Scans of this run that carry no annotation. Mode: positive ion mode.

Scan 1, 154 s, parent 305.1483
86.006 -> 1523; 96.994 -> 1354; 119.059 -> 2077; 133.077 -> 2440; 139.166 -> 1304; 146.981 -> 1329;
147.090 -> 2585; 149.098 -> 1377; 154.978 -> 1304; 159.091 -> 9999; 160.101 -> 1764; 161.072 -> 2778;
167.045 -> 1474; 183.092 -> 2006; 185.108 -> 2658; 187.089 -> 1450; 189.100 -> 3069; 201.105 -> 2682;
205.041 -> 2827; 217.132 -> 1304; 223.139 -> 1619; 229.106 -> 2367; 239.099 -> 1571; 243.157 -> 1643;
245.125 -> 1304; 247.109 -> 1474; 274.142 -> 1619; 303.169 -> 1377

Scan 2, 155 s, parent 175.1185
98.976 -> 493; 119.060 -> 849; 131.060 -> 1420; 132.068 -> 9999; 133.071 -> 949; 145.076 -> 1515;
146.085 -> 534; 147.088 -> 456; 159.090 -> 534; 173.109 -> 652

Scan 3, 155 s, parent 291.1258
145.077 -> 3254; 146.083 -> 763; 185.108 -> 439; 203.119 -> 9999; 204.123 -> 1543; 231.113 -> 404;
255.152 -> 337

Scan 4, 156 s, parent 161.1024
93.050 -> 400; 96.996 -> 364; 97.988 -> 400; 98.974 -> 880; 104.048 -> 764; 111.044 -> 507;
115.055 -> 373; 117.925 -> 364; 118.968 -> 435; 119.013 -> 498; 119.059 -> 880; 125.905 -> 364;
125.997 -> 355; 130.037 -> 649; 131.062 -> 2693; 131.101 -> 373; 132.069 -> 9999; 133.044 -> 533;
133.074 -> 871; 134.940 -> 418; 141.016 -> 435; 145.074 -> 2240; 146.080 -> 969; 148.061 -> 391;
152.083 -> 489; 159.092 -> 435

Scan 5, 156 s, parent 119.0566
63.028 -> 6045; 92.049 -> 9999; 97.098 -> 5231; 102.033 -> 4068

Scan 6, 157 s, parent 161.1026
80.961 -> 372; 92.047 -> 407; 98.970 -> 393; 102.994 -> 357; 104.048 -> 300; 104.999 -> 422;
105.072 -> 365; 116.978 -> 357; 117.959 -> 300; 118.052 -> 329; 119.059 -> 1051; 123.008 -> 336;
129.048 -> 307; 131.060 -> 3930; 132.069 -> 9999; 133.069 -> 1258; 143.062 -> 365; 144.074 -> 507;
145.075 -> 865; 146.080 -> 958; 147.008 -> 322; 147.092 -> 365; 153.031 -> 407; 158.091 -> 315;
159.093 -> 350

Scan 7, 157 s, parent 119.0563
77.110 -> 2308; 92.048 -> 9999

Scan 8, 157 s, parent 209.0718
59.034 -> 3242; 82.957 -> 3310; 100.989 -> 3103; 108.996 -> 3379; 109.066 -> 4414; 110.070 -> 3654;
110.950 -> 3103; 123.087 -> 3654; 131.065 -> 3518; 133.034 -> 3034; 134.977 -> 3034; 135.010 -> 3310;
136.086 -> 3310; 137.090 -> 3447; 140.954 -> 3794; 141.044 -> 3379; 144.009 -> 3654; 145.083 -> 5312;
146.071 -> 3930; 161.007 -> 3654; 169.035 -> 3034; 170.014 -> 3930; 170.068 -> 3034; 183.090 -> 7587;
183.153 -> 3379; 184.083 -> 6069; 194.068 -> 9999; 207.029 -> 3103

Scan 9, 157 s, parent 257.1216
92.053 -> 1354; 97.069 -> 1107; 98.974 -> 2143; 113.018 -> 1300; 119.061 -> 2863; 123.081 -> 1283;
125.062 -> 1827; 126.127 -> 1406; 132.957 -> 2478; 133.077 -> 9999; 139.079 -> 1177; 142.955 -> 1810;
145.075 -> 1055; 149.107 -> 1423; 150.971 -> 1230; 155.975 -> 1125; 171.095 -> 1055; 172.100 -> 1019;
173.961 -> 1687; 175.115 -> 1019; 176.069 -> 1107; 183.092 -> 1089; 185.105 -> 1107; 191.970 -> 1634;
195.097 -> 984; 199.125 -> 1687; 213.105 -> 1423; 225.047 -> 1001

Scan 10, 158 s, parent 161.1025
53.923 -> 310; 73.918 -> 323; 80.083 -> 303; 92.048 -> 710; 103.003 -> 316; 103.052 -> 323;
119.060 -> 555; 123.076 -> 342; 124.018 -> 310; 128.825 -> 310; 130.046 -> 323; 130.864 -> 323;
131.061 -> 3859; 132.068 -> 9999; 133.070 -> 807; 136.012 -> 336; 145.076 -> 1665; 146.085 -> 749

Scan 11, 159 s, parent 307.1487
118.053 -> 3989; 119.060 -> 1428; 133.076 -> 3776; 145.076 -> 3613; 146.081 -> 2873; 147.090 -> 1445;
159.090 -> 2544; 171.086 -> 1445; 185.108 -> 5253; 186.115 -> 2807; 188.127 -> 1511; 189.105 -> 6371;
189.130 -> 1576; 197.104 -> 2135; 201.143 -> 2020; 217.135 -> 6191; 218.144 -> 1511; 225.141 -> 1871;
227.131 -> 1692; 243.149 -> 9999; 244.153 -> 4318; 245.131 -> 2217; 253.133 -> 1626; 261.159 -> 2282;
269.165 -> 3711; 271.151 -> 1626; 287.178 -> 3266; 289.155 -> 4121

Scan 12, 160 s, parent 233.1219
119.058 -> 316; 130.963 -> 329; 131.060 -> 5414; 132.068 -> 5468; 132.959 -> 316; 133.074 -> 847;
145.075 -> 1369; 146.081 -> 600; 147.093 -> 333; 158.085 -> 358; 171.093 -> 448; 172.099 -> 1089;
173.107 -> 1788; 174.115 -> 637; 184.104 -> 465; 187.123 -> 9999; 188.126 -> 1509; 197.110 -> 345;
198.114 -> 477; 200.103 -> 312; 215.120 -> 9154; 216.122 -> 1048; 217.128 -> 366

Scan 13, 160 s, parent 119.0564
61.987 -> 3862; 92.049 -> 9999; 93.052 -> 3434; 102.967 -> 2024

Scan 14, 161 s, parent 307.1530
66.993 -> 889; 119.058 -> 1152; 123.052 -> 918; 131.950 -> 1152; 133.073 -> 2186; 145.076 -> 2114;
146.086 -> 1064; 153.965 -> 933; 159.092 -> 1006; 160.097 -> 860; 163.967 -> 831; 171.107 -> 991;
186.120 -> 1035; 201.136 -> 1399; 203.120 -> 1006; 211.087 -> 1035; 212.129 -> 1035; 225.142 -> 1632;
227.124 -> 831; 229.092 -> 845; 243.151 -> 3877; 244.153 -> 1297; 261.164 -> 889; 269.166 -> 9999;
271.143 -> 889; 287.175 -> 4504; 288.178 -> 2668; 289.156 -> 1268

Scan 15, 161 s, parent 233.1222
119.062 -> 381; 131.060 -> 3718; 132.068 -> 6440; 133.073 -> 703; 145.076 -> 2297; 146.079 -> 604;
158.085 -> 778; 159.090 -> 549; 169.077 -> 345; 171.092 -> 442; 172.101 -> 594; 173.109 -> 1809;
174.112 -> 309; 175.088 -> 328; 186.118 -> 334; 187.088 -> 324; 187.124 -> 9276; 188.127 -> 1110;
213.143 -> 313; 215.119 -> 9999; 216.121 -> 1278

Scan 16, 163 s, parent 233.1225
119.060 -> 499; 131.061 -> 3159; 132.069 -> 8930; 133.074 -> 1059; 145.077 -> 2654; 146.082 -> 459;
158.085 -> 630; 159.092 -> 620; 172.100 -> 525; 173.108 -> 1272; 187.088 -> 395; 187.124 -> 9999;
188.127 -> 1015; 215.120 -> 6913; 216.122 -> 900

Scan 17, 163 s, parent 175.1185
131.061 -> 3188; 132.069 -> 9999; 133.074 -> 1859; 145.077 -> 359

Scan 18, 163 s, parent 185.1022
76.878 -> 660; 102.035 -> 660; 112.993 -> 672; 120.997 -> 660; 123.083 -> 1479; 129.045 -> 1981;
130.049 -> 758; 131.061 -> 1040; 132.070 -> 1125; 136.897 -> 685; 143.060 -> 2935; 144.068 -> 2201;
145.006 -> 807; 145.072 -> 1272; 150.071 -> 770; 156.073 -> 929; 157.076 -> 4009; 158.083 -> 978;
159.092 -> 1272; 162.005 -> 697; 163.016 -> 1137; 169.045 -> 721; 169.077 -> 9999; 170.083 -> 6955;
171.089 -> 2103; 172.088 -> 660; 182.083 -> 660; 183.091 -> 819

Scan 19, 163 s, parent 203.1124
119.060 -> 575; 129.043 -> 435; 131.062 -> 517; 132.067 -> 1088; 143.061 -> 1269; 144.067 -> 1198;
145.076 -> 355; 157.077 -> 1667; 158.085 -> 419; 159.092 -> 341; 168.069 -> 314; 169.076 -> 5746;
170.084 -> 4025; 171.088 -> 671; 173.108 -> 1533; 183.091 -> 448; 185.108 -> 9999; 186.112 -> 1599;
187.122 -> 532

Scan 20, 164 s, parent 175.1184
131.060 -> 3574; 132.069 -> 9999; 133.073 -> 1683; 145.076 -> 1027

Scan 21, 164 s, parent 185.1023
77.080 -> 807; 97.063 -> 867; 112.985 -> 715; 124.091 -> 746; 129.043 -> 1400; 130.041 -> 1308;
131.039 -> 959; 131.061 -> 1689; 132.066 -> 1066; 137.102 -> 867; 139.083 -> 853; 141.018 -> 746;
143.059 -> 1705; 144.067 -> 2785; 145.008 -> 944; 145.076 -> 1675; 146.078 -> 1020; 155.077 -> 882;
157.076 -> 2313; 158.080 -> 1948; 161.071 -> 746; 163.072 -> 731; 168.074 -> 882; 169.078 -> 9999;
170.083 -> 6469; 171.093 -> 3059; 172.096 -> 1385; 183.092 -> 1431

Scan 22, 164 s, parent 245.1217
104.048 -> 1904; 119.057 -> 1705; 121.099 -> 1398; 131.061 -> 2964; 132.067 -> 9999; 133.075 -> 5869;
133.102 -> 1306; 145.075 -> 2673; 146.084 -> 1351; 157.076 -> 1920; 159.096 -> 1198; 169.079 -> 2043;
170.087 -> 1659; 171.094 -> 1167; 183.091 -> 1997; 184.100 -> 1351; 185.107 -> 2120; 197.112 -> 1428;
199.088 -> 1260; 199.125 -> 5390; 200.126 -> 1306; 201.136 -> 1813; 203.121 -> 1428; 210.052 -> 1091;
211.062 -> 1444; 227.118 -> 2688; 229.134 -> 2196; 243.114 -> 1874

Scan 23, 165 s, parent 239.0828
74.012 -> 1250; 87.937 -> 1666; 97.063 -> 1333; 98.975 -> 6806; 107.086 -> 1472; 115.008 -> 1278;
123.083 -> 1750; 124.089 -> 1694; 131.058 -> 2805; 132.064 -> 2027; 134.094 -> 1417; 135.080 -> 1528;
137.095 -> 1306; 146.077 -> 1444; 151.007 -> 1250; 153.070 -> 1722; 154.998 -> 1361; 157.049 -> 1639;
161.029 -> 1694; 162.927 -> 1722; 163.070 -> 1944; 177.097 -> 1555; 193.089 -> 1444; 221.078 -> 9999;
221.105 -> 1694; 222.062 -> 1333; 222.091 -> 3999; 237.115 -> 2084

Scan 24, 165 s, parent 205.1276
108.057 -> 462; 119.060 -> 3112; 120.065 -> 566; 131.060 -> 2903; 132.068 -> 4311; 138.898 -> 439;
143.058 -> 596; 144.066 -> 849; 145.077 -> 6000; 145.112 -> 439; 146.084 -> 2337; 156.067 -> 477;
157.074 -> 2361; 158.082 -> 2145; 159.092 -> 3134; 160.091 -> 685; 169.081 -> 745; 170.086 -> 1229;
171.090 -> 2510; 171.149 -> 521; 172.100 -> 6059; 173.103 -> 968; 185.105 -> 663; 186.109 -> 1094;
187.124 -> 9999; 188.128 -> 1526; 189.135 -> 626; 205.129 -> 484

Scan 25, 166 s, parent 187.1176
81.048 -> 2056; 88.123 -> 1985; 101.019 -> 2056; 104.992 -> 2163; 105.030 -> 1843; 119.059 -> 7836;
120.066 -> 2127; 122.068 -> 1843; 123.082 -> 3048; 124.996 -> 2020; 129.021 -> 1772; 131.061 -> 5462;
132.070 -> 8259; 133.101 -> 1985; 135.083 -> 1808; 137.023 -> 1702; 138.987 -> 3616; 144.073 -> 1879;
145.008 -> 3544; 145.074 -> 4255; 157.075 -> 5000; 158.084 -> 3119; 159.091 -> 9999; 160.095 -> 2269;
163.021 -> 2731; 169.074 -> 3616; 170.090 -> 1949; 172.103 -> 3830

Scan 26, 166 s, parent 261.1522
98.974 -> 8459; 131.061 -> 8429; 132.067 -> 2500; 133.075 -> 6087; 145.076 -> 6121; 147.010 -> 2019;
147.091 -> 3558; 149.107 -> 3462; 157.077 -> 2692; 159.001 -> 2083; 159.091 -> 6377; 160.093 -> 3107;
171.092 -> 3107; 173.107 -> 3718; 177.104 -> 9999; 183.028 -> 2916; 183.093 -> 4840; 184.100 -> 2436;
188.018 -> 2500; 189.102 -> 5157; 203.117 -> 2628; 213.137 -> 2564; 217.135 -> 8813; 223.118 -> 2115;
227.152 -> 2500; 241.135 -> 3366; 243.149 -> 9901; 244.150 -> 3366

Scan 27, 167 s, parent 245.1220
95.049 -> 403; 119.060 -> 967; 131.060 -> 5068; 132.067 -> 8349; 133.074 -> 731; 145.076 -> 1297;
146.083 -> 970; 157.080 -> 388; 159.093 -> 841; 169.076 -> 1359; 170.084 -> 1701; 171.088 -> 1244;
172.097 -> 579; 173.105 -> 323; 183.092 -> 914; 184.100 -> 1276; 185.107 -> 1047; 197.109 -> 693;
199.124 -> 9999; 200.125 -> 1831; 201.138 -> 1420; 207.092 -> 331; 209.110 -> 1233; 210.114 -> 369;
225.139 -> 419; 227.119 -> 5502; 228.122 -> 978; 229.132 -> 716

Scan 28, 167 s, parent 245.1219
104.051 -> 687; 119.059 -> 787; 131.060 -> 7690; 132.068 -> 7924; 133.075 -> 1492; 145.076 -> 1032;
146.083 -> 576; 157.076 -> 694; 159.091 -> 407; 160.095 -> 338; 163.026 -> 314; 169.077 -> 1005;
170.082 -> 3161; 171.092 -> 1463; 172.099 -> 842; 183.092 -> 911; 184.099 -> 1180; 185.106 -> 1822;
197.107 -> 1059; 199.124 -> 9999; 200.125 -> 1339; 201.139 -> 669; 209.109 -> 601; 227.119 -> 4660;
228.122 -> 856; 229.136 -> 863

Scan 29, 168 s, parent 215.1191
114.949 -> 1055; 119.061 -> 3147; 120.086 -> 815; 122.096 -> 1348; 131.062 -> 1126; 132.068 -> 1091;
132.959 -> 5131; 133.078 -> 1880; 139.080 -> 2800; 142.953 -> 2607; 145.078 -> 1614; 157.074 -> 727;
158.086 -> 825; 159.091 -> 9999; 159.123 -> 798; 160.094 -> 940; 161.071 -> 2217; 169.051 -> 931;
169.076 -> 1649; 171.068 -> 771; 173.960 -> 1188; 182.077 -> 913; 183.094 -> 1304; 184.102 -> 1684;
197.106 -> 913; 198.118 -> 825; 199.125 -> 1986; 213.139 -> 7216

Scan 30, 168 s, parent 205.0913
92.048 -> 502; 118.064 -> 390; 119.061 -> 311; 131.061 -> 2149; 132.068 -> 1969; 133.076 -> 8481;
134.080 -> 521; 143.054 -> 305; 144.068 -> 311; 145.077 -> 9999; 146.082 -> 2131; 159.093 -> 2790;
160.093 -> 304; 187.087 -> 2761; 187.114 -> 370

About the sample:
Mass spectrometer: impact
Study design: Marine sea surface water and sea spray aerosol samples were collected over a period of weeks in a mesocosm-type study (CAICE). Surface water was extracted on C18 or carbon (CARB) solid-phase filters and compared with aerosol samples by LC-MS.
This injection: extract: aerosol headspace collection; method: injection 10 uL; material: sea spray aerosol
Title: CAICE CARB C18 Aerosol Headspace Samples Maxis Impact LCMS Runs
